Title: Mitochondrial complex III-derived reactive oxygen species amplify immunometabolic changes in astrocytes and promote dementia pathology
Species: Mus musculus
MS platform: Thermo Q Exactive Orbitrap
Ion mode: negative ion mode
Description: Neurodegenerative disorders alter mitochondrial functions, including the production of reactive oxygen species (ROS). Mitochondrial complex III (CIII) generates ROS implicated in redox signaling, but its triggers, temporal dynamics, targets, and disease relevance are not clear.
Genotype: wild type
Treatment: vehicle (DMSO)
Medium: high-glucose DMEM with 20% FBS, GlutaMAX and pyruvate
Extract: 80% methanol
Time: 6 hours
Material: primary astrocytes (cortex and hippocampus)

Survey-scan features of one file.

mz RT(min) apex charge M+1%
100.946 10.90 1.8e5 - -
150.886 10.90 1.6e5 - -
416.178 10.90 1.6e5 - -
231.027 10.90 1.4e5 - -
287.981 10.90 1.3e5 - -
319.969 10.90 8.9e4 - -
99.926 10.90 8.3e4 - -
252.884 10.90 7.8e4 - -
119.947 10.90 7.4e4 - -
173.957 10.90 7.3e4 - -
509.044 10.90 7.2e4 - -
98.949 10.92 4.0e5 - -
105.032 10.92 4.0e5 - -
194.906 10.92 3.2e5 - -
451.086 10.92 2.9e5 - -
329.966 10.92 2.4e5 - -
218.049 10.92 2.3e5 - -
300.039 10.92 2.2e5 - -
293.099 10.92 2.1e5 - -
161.981 10.92 1.8e5 - -
245.052 10.92 1.6e5 - -
174.954 10.92 1.4e5 - -
287.911 10.92 1.2e5 - -
391.076 10.92 1.1e5 - -
256.919 10.92 1.1e5 - -
361.045 10.92 8.9e4 - -
254.882 10.92 8.4e4 - -
423.032 10.92 8.2e4 - -
195.906 10.92 7.8e4 - -
124.051 10.92 7.5e4 - -
187.097 10.92 6.6e4 - -
167.836 10.92 6.5e4 - -
360.087 10.94 4.0e5 1 24
376.101 10.94 3.2e5 - -
201.952 10.94 2.7e5 - -
250.093 10.94 2.4e5 - -
150.023 10.94 1.8e5 - -
137.892 10.94 1.6e5 - -
331.962 10.94 1.2e5 - -
188.093 10.94 1.2e5 - -
170.997 10.94 1.2e5 - -
556.164 10.94 1.1e5 - -
171.020 10.94 9.8e4 - -
158.082 10.94 9.3e4 - -
329.075 10.94 9.0e4 - -
308.050 10.94 8.7e4 - -
199.979 10.94 8.0e4 - -
259.958 10.94 7.9e4 - -
135.971 10.94 7.7e4 - -
215.046 10.94 7.0e4 - -
163.978 10.94 6.8e4 - -
425.070 10.94 6.4e4 - -
242.103 10.94 6.3e4 - -
212.021 10.94 6.0e4 - -
215.092 10.94 5.9e4 - -
332.059 10.96 4.0e5 - -
170.833 10.96 3.6e5 - -
163.991 10.96 3.0e5 - -
104.063 10.96 2.3e5 - -
379.100 10.96 2.1e5 - -
168.836 10.96 2.0e5 - -
172.830 10.96 1.9e5 - -
112.015 10.96 1.9e5 - -
164.002 10.96 1.7e5 - -
182.012 10.96 1.7e5 - -
162.077 10.96 1.7e5 - -
334.055 10.96 1.6e5 - -
137.986 10.96 1.6e5 - -
273.101 10.96 1.3e5 - -
381.098 10.96 7.5e4 - -
187.061 10.96 6.3e4 - -
305.063 10.96 5.6e4 - -
178.978 10.98 3.6e5 - -
272.054 10.98 3.2e5 - -
324.982 10.98 1.3e5 - -
326.979 10.98 1.1e5 - -
114.056 10.98 1.1e5 - -
274.051 10.98 1.0e5 - -
292.084 10.98 8.2e4 - -
174.829 10.98 7.8e4 - -
204.033 10.98 7.6e4 - -
195.089 10.98 6.2e4 - -
394.048 10.98 6.0e4 - -
239.140 10.98 5.9e4 - -
384.938 10.98 5.1e4 - -
455.073 10.98 5.1e4 - -
196.061 10.98 3.7e4 - -
132.954 11.00 4.0e5 - -
278.000 11.00 1.4e5 - -
203.092 11.00 8.5e4 - -
154.928 11.00 8.4e4 - -
169.834 11.00 7.1e4 - -
131.957 11.00 6.5e4 - -
303.083 11.02 3.9e5 1 16
284.098 11.02 1.6e5 - -
397.114 11.02 1.4e5 - -
177.981 11.02 9.4e4 - -
134.897 11.02 9.3e4 - -
127.003 11.02 7.8e4 - -
222.002 11.02 6.9e4 - -
450.090 11.02 4.7e4 - -
119.025 11.02 3.7e4 - -
239.115 11.04 1.1e5 - -
175.086 11.04 8.2e4 - -
346.055 11.04 7.5e4 - -
153.868 11.04 7.0e4 - -
275.993 11.04 5.4e4 - -
155.865 11.04 5.2e4 - -
277.991 11.04 4.8e4 - -
381.024 11.06 1.0e5 - -
383.021 11.06 7.1e4 - -
213.099 11.06 7.0e4 - -
246.047 11.06 4.3e4 - -
78.959 11.08 2.1e5 - -
459.060 11.08 1.5e5 - -
85.029 11.08 1.4e5 - -
345.141 11.08 1.2e5 - -
280.036 11.08 1.1e5 - -
356.103 11.08 1.1e5 - -
461.057 11.08 1.1e5 - -
437.078 11.08 1.1e5 - -
439.075 11.08 6.7e4 - -
179.035 11.08 5.5e4 - -
564.089 11.08 4.9e4 - -
433.088 11.08 4.9e4 - -
299.099 11.10 1.9e5 - -
620.143 11.10 1.1e5 - -
157.062 11.10 7.3e4 - -
642.125 11.10 7.0e4 - -
622.140 11.10 6.9e4 - -
138.031 11.10 6.4e4 - -
341.109 11.10 5.4e4 - -
296.082 11.10 5.0e4 - -
644.122 11.10 5.0e4 - -
152.046 11.10 4.2e4 - -
172.098 11.10 3.9e4 - -
336.002 11.10 3.8e4 - -
401.101 11.12 3.9e5 1 17
287.101 11.12 2.0e5 - -
127.004 11.12 7.7e4 - -
207.051 11.12 6.6e4 - -
586.163 11.12 6.5e4 - -
377.112 11.12 5.9e4 - -
730.155 11.12 5.8e4 - -
171.077 11.12 4.1e4 - -
182.046 11.12 3.8e4 - -
163.040 11.12 3.4e4 - -
217.083 11.14 4.1e5 - -
122.985 11.14 2.5e5 - -
286.104 11.14 2.0e5 - -
159.066 11.14 1.9e5 - -
584.167 11.14 1.4e5 - -
175.061 11.14 1.4e5 - -
708.185 11.14 1.0e5 - -
244.059 11.14 7.8e4 - -
169.040 11.14 6.2e4 - -
401.129 11.14 5.8e4 - -
149.994 11.14 4.6e4 - -
179.046 11.14 4.4e4 - -
710.181 11.14 4.3e4 - -
123.028 11.14 4.1e4 - -
227.201 11.14 3.8e4 - -
78.959 11.16 2.9e5 - -
425.146 11.16 1.9e5 - -
511.124 11.16 1.1e5 - -
154.087 11.16 8.9e4 - -
672.208 11.16 7.0e4 - -
133.052 11.16 6.7e4 - -
891.249 11.16 6.2e4 - -
547.086 11.16 5.4e4 - -
182.058 11.16 4.2e4 - -
154.027 11.18 3.9e5 - -
115.015 11.18 9.7e4 - -
360.046 11.18 7.8e4 - -
384.090 11.18 7.2e4 - -
525.118 11.18 5.8e4 - -
243.077 11.18 5.3e4 - -
216.013 11.18 4.7e4 - -
587.118 11.18 4.2e4 - -
108.045 11.18 3.8e4 - -
261.055 11.18 3.7e4 - -
333.059 11.20 1.7e5 - -
243.098 11.20 1.5e5 - -
306.110 11.20 1.3e5 - -
305.932 11.20 1.1e5 - -
321.087 11.20 1.0e5 - -
242.090 11.20 9.9e4 - -
364.023 11.20 9.3e4 - -
426.161 11.20 8.7e4 - -
307.094 11.20 6.7e4 - -
205.072 11.20 5.9e4 - -
366.019 11.20 5.2e4 - -
521.131 11.20 4.9e4 - -
149.024 11.20 4.8e4 - -
136.015 11.20 3.9e4 - -
324.084 11.20 3.7e4 - -
110.036 11.20 3.4e4 - -
230.022 11.22 1.2e5 - -
164.071 11.22 1.2e5 - -
123.009 11.22 1.1e5 - -
158.910 11.22 1.1e5 - -
979.288 11.22 8.0e4 - -
106.041 11.22 4.7e4 - -
177.034 11.22 4.7e4 - -
171.041 11.22 3.6e4 - -
153.067 11.22 3.4e4 - -
386.016 11.22 3.3e4 - -
76.521 11.24 3.4e5 - -
135.045 11.24 2.9e5 - -
83.025 11.24 1.8e5 - -
254.078 11.24 8.4e4 - -
257.176 11.24 7.5e4 - -
241.012 11.24 6.9e4 - -
354.053 11.24 6.8e4 - -
228.099 11.24 4.0e4 - -
87.045 11.24 4.0e4 - -
118.023 11.24 3.8e4 - -
166.993 11.26 2.0e5 - -
818.202 11.26 1.4e5 1 34
555.116 11.26 1.3e5 - -
97.041 11.26 8.7e4 - -
185.082 11.26 7.8e4 - -
232.082 11.26 6.4e4 - -
167.046 11.26 6.3e4 - -
388.000 11.26 5.0e4 - -
548.094 11.26 4.7e4 - -
135.020 11.26 4.1e4 - -
180.066 11.26 4.1e4 - -
163.015 11.26 3.6e4 - -
102.056 11.28 2.9e5 - -
388.066 11.28 2.2e5 1 29
255.233 11.28 1.9e5 - -
304.061 11.28 1.9e5 - -
146.025 11.28 1.8e5 - -
153.030 11.28 1.3e5 - -
306.120 11.28 1.3e5 - -
334.126 11.28 6.8e4 - -
167.035 11.28 6.0e4 - -
125.900 11.28 4.1e4 - -
404.052 11.30 1.7e5 1 31
305.938 11.30 1.0e5 - -
171.102 11.30 7.6e4 - -
114.936 11.30 7.3e4 - -
344.032 11.30 6.7e4 - -
631.177 11.30 5.8e4 - -
322.113 11.30 3.3e4 - -
635.140 11.32 3.9e5 1 30
406.001 11.32 2.9e5 1 21
611.198 11.32 1.9e5 1 24
636.129 11.32 8.9e4 1 63
616.159 11.32 5.0e4 - -
173.056 11.32 4.5e4 - -
131.090 11.32 4.2e4 - -
74.025 11.34 2.7e5 - -
143.071 11.34 1.5e5 - -
267.072 11.34 1.3e5 - -
277.050 11.34 1.1e5 - -
657.111 11.34 9.2e4 - -
633.180 11.34 7.7e4 - -
325.990 11.34 7.2e4 - -
386.002 11.34 6.1e4 - -
410.049 11.34 6.0e4 - -
794.263 11.34 5.1e4 - -
298.028 11.34 4.5e4 - -
487.181 11.34 4.3e4 - -
840.181 11.34 3.9e4 - -
651.115 11.34 3.5e4 - -
161.035 11.34 3.4e4 - -
157.123 11.36 1.7e5 - -
100.004 11.36 1.3e5 - -
94.981 11.36 1.2e5 - -
123.902 11.36 1.0e5 - -
554.176 11.36 1.0e5 - -
283.264 11.36 1.0e5 - -
335.074 11.36 9.5e4 - -
242.985 11.36 7.4e4 - -
138.031 11.36 6.8e4 - -
260.088 11.36 5.8e4 - -
305.099 11.38 1.1e5 - -
203.992 11.38 7.7e4 - -
334.071 11.38 5.7e4 - -
263.088 11.38 4.8e4 - -
295.093 11.38 4.1e4 - -
127.999 11.38 3.5e4 - -
326.097 11.40 1.1e5 - -
475.112 11.40 9.6e4 - -
211.001 11.40 8.4e4 - -
147.020 11.40 8.2e4 - -
377.001 11.40 5.9e4 - -
430.159 11.40 5.0e4 - -
256.236 11.40 4.4e4 - -
141.056 11.40 4.3e4 - -
128.018 11.40 3.4e4 - -
382.550 11.42 3.2e5 2 24
475.097 11.42 3.1e5 1 34
329.111 11.42 3.1e5 1 14
497.078 11.42 1.3e5 - -
338.066 11.42 8.1e4 - -
426.035 11.42 7.7e4 - -
413.080 11.42 6.9e4 - -
327.076 11.42 5.2e4 - -
576.159 11.42 4.8e4 - -
116.072 11.44 3.9e5 - -
593.143 11.44 3.2e5 1 23
202.072 11.44 2.0e5 - -
92.975 11.44 1.5e5 - -
431.091 11.44 1.2e5 - -
269.075 11.44 1.1e5 - -
766.107 11.44 1.1e5 - -
227.960 11.44 9.6e4 - -
427.156 11.44 9.4e4 - -
497.093 11.44 9.3e4 - -
138.031 11.44 8.3e4 - -
136.991 11.44 8.3e4 - -
151.039 11.44 7.8e4 - -
498.133 11.44 6.7e4 - -
125.044 11.44 6.4e4 - -
100.040 11.44 6.3e4 - -
129.092 11.44 5.6e4 - -
243.044 11.44 5.5e4 - -
243.976 11.44 4.4e4 - -
344.075 11.44 3.2e4 - -
130.087 11.46 4.0e5 - -
280.103 11.46 3.8e5 - -
228.036 11.46 3.6e5 1 13
201.981 11.46 2.2e5 - -
244.022 11.46 1.8e5 - -
123.020 11.46 1.6e5 - -
363.097 11.46 1.5e5 - -
331.055 11.46 1.2e5 - -
252.000 11.46 1.1e5 - -
322.071 11.46 9.6e4 - -
246.971 11.46 7.4e4 - -
416.115 11.46 7.3e4 - -
133.052 11.46 6.7e4 - -
343.090 11.46 6.1e4 - -
129.030 11.46 6.0e4 - -
416.128 11.46 5.8e4 - -
615.125 11.46 4.8e4 - -
205.989 11.46 4.1e4 - -
473.137 11.46 3.9e4 - -
245.078 11.46 3.7e4 - -
308.098 11.48 4.0e5 1 12
337.062 11.48 2.5e5 - -
204.004 11.48 2.4e5 - -
337.050 11.48 2.2e5 - -
196.028 11.48 1.6e5 - -
488.162 11.48 1.2e5 - -
250.019 11.48 9.2e4 - -
152.035 11.48 7.3e4 - -
441.099 11.48 6.2e4 - -
100.933 11.48 5.9e4 - -
413.045 11.48 5.6e4 - -
184.971 11.48 5.2e4 - -
455.082 11.48 4.8e4 - -
178.051 11.48 4.7e4 - -
506.084 11.48 4.3e4 - -
469.126 11.48 4.2e4 - -
169.025 11.48 4.1e4 - -
142.026 11.48 4.0e4 - -
138.056 11.48 3.9e4 - -
339.047 11.48 3.6e4 - -
124.007 11.50 3.8e5 - -
168.027 11.50 3.5e5 - -
146.092 11.50 2.2e5 - -
293.099 11.50 1.6e5 - -
193.035 11.50 1.5e5 - -
152.002 11.50 1.4e5 - -
455.095 11.50 1.1e5 - -
327.997 11.50 5.8e4 - -
128.039 11.50 5.7e4 - -
204.033 11.50 5.0e4 - -
317.057 11.50 4.9e4 - -
450.172 11.50 4.6e4 - -
192.033 11.50 4.5e4 - -
320.011 11.52 2.7e5 - -
160.054 11.52 2.2e5 - -
228.049 11.52 1.9e5 - -
146.000 11.52 1.2e5 - -
123.056 11.52 9.0e4 - -
173.045 11.52 7.0e4 - -
364.036 11.52 5.8e4 - -
231.023 11.52 5.1e4 - -
351.065 11.54 2.1e5 1 27
160.052 11.54 8.6e4 - -
206.001 11.54 8.4e4 - -
143.054 11.54 7.6e4 - -
468.010 11.54 6.9e4 - -
511.094 11.54 5.9e4 - -
322.114 11.54 5.3e4 - -
202.018 11.54 5.2e4 - -
520.100 11.54 5.0e4 - -
155.010 11.54 4.7e4 - -
416.140 11.54 4.4e4 - -
142.014 11.54 4.2e4 - -
338.052 11.54 4.0e4 - -
137.940 11.54 3.7e4 - -
310.039 11.54 3.3e4 - -
259.986 11.56 2.7e5 - -
351.078 11.56 1.7e5 - -
